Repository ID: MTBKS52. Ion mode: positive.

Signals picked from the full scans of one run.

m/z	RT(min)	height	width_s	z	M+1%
100.013	6.89	6.1e0	3	-	-
141.962	6.91	4.2e1	5	-	-
111.985	6.91	2.2e1	5	-	-
115.966	6.93	1.6e1	4	-	-
114.974	6.93	1.1e1	6	-	-
145.922	6.93	1.0e1	4	-	-
102.014	6.93	1.3e1	7	-	-
171.141	6.93	7.1e0	5	-	-
112.017	6.96	3.3e1	43	-	-
112.514	6.96	4.1e0	5	-	-
557.169	6.98	2.2e1	5	-	-
156.966	6.98	1.1e1	7	-	-
169.977	6.99	1.6e1	3	-	-
159.969	7.00	1.7e1	9	-	-
110.019	7.03	2.3e1	25	-	-
117.935	7.03	8.1e0	4	-	-
149.964	7.04	5.1e0	6	-	-
115.969	7.04	2.1e1	6	-	-
154.990	7.04	2.0e1	4	-	-
111.520	7.04	1.1e1	11	-	-
130.003	7.04	9.1e0	6	-	-
100.510	7.05	1.6e1	8	-	-
126.960	7.05	5.1e0	8	-	-
143.958	7.06	1.1e1	7	-	-
145.931	7.07	1.7e1	8	-	-
114.971	7.07	1.4e1	5	-	-
128.956	7.09	4.9e1	10	-	-
141.962	7.09	4.8e1	10	-	-
111.982	7.09	2.2e1	10	-	-
303.892	7.09	8.1e0	4	-	-
159.121	7.13	2.8e1	5	-	-
117.933	7.13	6.1e0	4	-	-
267.070	7.14	2.9e1	4	-	-
346.264	7.14	2.9e1	3	-	-
135.117	7.14	2.2e1	3	-	-
265.218	7.14	1.2e1	4	-	-
604.417	7.14	9.5e0	3	-	-
175.070	7.14	8.1e0	3	-	-
374.293	7.15	4.6e1	3	-	-
360.274	7.15	4.5e1	7	-	-
